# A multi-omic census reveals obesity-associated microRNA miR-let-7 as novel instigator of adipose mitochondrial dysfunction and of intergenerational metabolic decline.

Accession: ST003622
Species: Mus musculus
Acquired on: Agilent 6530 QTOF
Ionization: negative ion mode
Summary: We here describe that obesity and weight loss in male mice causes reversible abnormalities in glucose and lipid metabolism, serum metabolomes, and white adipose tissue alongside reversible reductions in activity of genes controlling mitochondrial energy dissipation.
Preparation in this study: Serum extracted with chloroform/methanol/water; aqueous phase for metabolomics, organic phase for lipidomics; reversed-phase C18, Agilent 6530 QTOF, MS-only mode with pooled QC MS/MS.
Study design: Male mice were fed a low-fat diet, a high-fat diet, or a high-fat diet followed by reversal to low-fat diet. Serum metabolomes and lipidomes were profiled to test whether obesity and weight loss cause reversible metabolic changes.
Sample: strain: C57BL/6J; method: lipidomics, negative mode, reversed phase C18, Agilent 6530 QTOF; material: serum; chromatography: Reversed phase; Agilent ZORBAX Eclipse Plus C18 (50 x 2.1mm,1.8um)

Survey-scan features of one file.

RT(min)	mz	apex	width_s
12.70	1119.028	1.2e3	22
12.71	483.133	1.2e3	10
12.71	551.278	1.2e3	4
12.71	383.013	1.2e3	49
12.71	192.959	1.1e3	31
12.72	219.007	1.1e3	3
12.72	202.029	1.1e3	3
12.73	253.033	2.1e3	13
12.73	384.999	1.2e3	28
12.74	520.907	1.7e3	4
12.74	739.012	1.1e3	27
12.75	401.133	1.1e3	9
12.75	947.025	1.1e3	9
12.77	155.029	1.5e3	5
12.77	711.022	1.4e3	6
12.77	478.988	1.4e3	38
12.77	353.211	1.3e3	6
12.77	932.995	1.1e3	24
12.78	271.087	1.5e3	19
12.78	181.069	1.3e3	11
12.78	203.101	1.1e3	9
12.79	799.029	1.2e3	46
12.79	384.174	1.2e3	28
12.79	445.987	1.1e3	6
12.79	888.999	1.1e3	47
12.79	930.988	1.4e3	33
12.80	390.002	2.9e3	95
12.80	611.005	2.0e3	7
12.80	217.122	1.9e3	24
12.80	142.114	1.4e3	6
12.80	170.006	1.3e3	8
12.81	179.058	1.6e3	3
12.81	146.968	1.4e3	9
12.82	159.076	2.7e3	15
12.82	529.006	2.1e3	7
12.82	531.005	1.5e3	4
12.82	769.002	1.4e3	73
12.82	949.014	1.2e3	6
12.83	609.992	1.1e3	9
12.83	438.966	1.9e3	8
12.83	687.004	1.6e3	11
12.83	775.009	1.3e3	12
12.83	594.979	1.1e3	2
12.85	449.012	1.3e3	5
12.85	202.032	1.2e3	14
12.86	865.024	1.6e3	54
12.86	547.017	1.3e3	55
12.86	227.201	1.1e3	19
12.87	793.019	1.1e3	10
12.88	363.985	1.1e3	12
12.88	221.002	1.5e3	6
12.88	465.014	1.5e3	42
12.89	447.018	2.8e3	8
12.89	693.008	1.9e3	35
12.89	238.998	1.4e3	15
12.89	568.992	1.2e3	29
12.90	895.018	1.3e3	13
12.90	203.102	1.3e3	12
12.91	657.019	1.2e3	10
12.91	978.985	1.2e3	5
12.91	814.999	1.1e3	6
12.92	520.907	1.6e3	10
12.92	309.171	1.3e3	4
12.92	337.230	1.2e3	12
12.93	100.998	2.3e3	10
12.93	605.001	1.9e3	40
12.93	745.030	1.6e3	31
12.93	139.007	1.4e3	26
12.93	538.026	1.2e3	34
12.93	274.962	1.2e3	54
12.93	551.216	2.1e3	5
12.93	1119.028	1.3e3	5
12.93	142.116	1.3e3	3
12.93	353.210	1.1e3	6
12.94	382.130	1.4e3	23
12.94	181.069	1.3e3	10
12.94	799.035	1.1e3	3
12.94	261.135	1.1e3	13
12.95	611.007	2.1e3	16
12.95	270.092	1.2e3	8
12.95	821.006	1.1e3	37
12.96	225.024	2.2e3	13
12.96	155.028	2.1e3	4
12.96	174.001	1.4e3	30
12.96	624.974	1.2e3	19
12.96	800.020	1.1e3	53
12.96	793.006	1.1e3	6
12.97	711.018	1.5e3	15
12.97	373.199	1.2e3	43
12.97	212.100	1.2e3	6
12.98	283.029	2.7e3	4
12.98	225.995	2.1e3	59
12.98	367.023	1.2e3	3
12.98	827.008	1.2e3	4
12.98	179.060	1.2e3	11
12.98	799.028	1.2e3	3
12.98	220.998	1.1e3	4
12.99	209.003	1.8e3	17
12.99	693.010	1.8e3	7
12.99	449.018	1.5e3	18
12.99	270.088	1.4e3	8
13.00	932.995	1.1e3	10
13.00	195.085	1.1e3	13
13.00	94.983	1.1e3	7
13.01	520.954	2.2e3	2
13.01	581.392	1.4e3	38
13.01	139.008	1.3e3	3
13.01	415.304	1.2e3	105
13.01	422.992	1.2e3	40
13.02	365.027	2.8e3	28
13.02	644.969	1.1e3	6
13.03	456.997	1.9e3	36
13.03	421.156	1.1e3	20
13.03	221.002	1.2e3	6
13.03	773.997	1.1e3	17
13.04	155.000	2.8e3	30
13.05	384.175	1.4e3	89
13.05	217.162	1.1e3	4
13.07	551.214	2.1e3	2
13.07	520.906	1.3e3	3
13.07	385.002	1.1e3	19
13.07	520.967	2.0e3	4
13.07	800.023	1.2e3	4
13.08	226.980	1.8e3	37
13.09	101.000	2.3e3	6
13.09	930.990	1.3e3	6
13.09	382.130	1.2e3	4
13.10	198.043	1.1e3	2
13.11	364.977	3.1e3	117
13.11	520.958	2.2e3	5
13.11	241.096	1.1e3	4
13.12	469.201	2.9e3	7
13.12	859.008	1.2e3	10
13.12	179.062	1.2e3	2
13.12	195.081	1.2e3	8
13.13	611.001	2.4e3	6
13.13	239.000	1.5e3	8
13.13	512.351	1.3e3	48
13.13	997.010	1.3e3	81
13.13	327.112	1.1e3	24
13.14	217.162	1.1e3	4
13.15	101.018	1.9e3	8
13.15	358.998	1.7e3	4
13.16	373.203	1.3e3	13
13.16	144.991	1.2e3	4
13.17	447.014	3.0e3	13
13.17	605.001	1.8e3	10
13.17	449.023	1.4e3	8
13.17	478.990	1.3e3	53
13.17	359.183	1.3e3	17
13.17	221.002	1.2e3	5
13.17	363.985	1.1e3	26
13.17	261.133	1.1e3	8
13.17	365.025	2.5e3	4
13.17	581.037	2.2e3	90
13.17	531.010	1.4e3	18
13.17	212.100	1.4e3	10
13.17	179.058	1.3e3	10
13.17	198.043	1.3e3	10
13.18	635.032	2.0e3	4
13.18	353.205	1.3e3	15
13.18	793.007	1.2e3	10
13.19	551.217	2.4e3	6
13.19	289.026	1.4e3	5
13.20	181.068	1.2e3	6
13.20	337.230	1.1e3	30
13.21	440.992	1.8e3	3
13.21	404.991	1.1e3	28
13.22	325.182	1.5e3	47
13.22	219.010	1.2e3	9
13.22	930.982	1.2e3	10
13.22	101.001	2.8e3	12
13.22	322.983	1.1e3	7
13.23	1340.990	1.1e3	79
13.24	309.172	1.6e3	31
13.24	241.092	1.5e3	15
13.25	766.982	2.0e3	196
13.25	663.037	1.8e3	41
13.25	209.004	1.5e3	14
13.25	568.996	1.2e3	6
13.25	239.000	1.1e3	2
13.26	364.979	3.1e3	4
13.26	633.226	1.8e3	3
13.26	997.015	1.3e3	20
13.26	857.004	1.2e3	38
13.26	383.014	1.2e3	8
13.27	365.028	2.8e3	21
13.27	865.024	1.6e3	13
13.27	303.001	1.3e3	49
13.27	947.019	1.3e3	20
13.27	363.249	1.1e3	50
13.27	777.017	1.3e3	12
13.27	359.187	1.1e3	7
13.28	469.203	2.8e3	3
13.28	233.032	1.6e3	6
13.28	1012.991	1.2e3	28
13.29	529.010	2.2e3	6
13.29	691.999	1.5e3	45
13.29	382.130	1.3e3	6
13.29	376.101	1.2e3	4
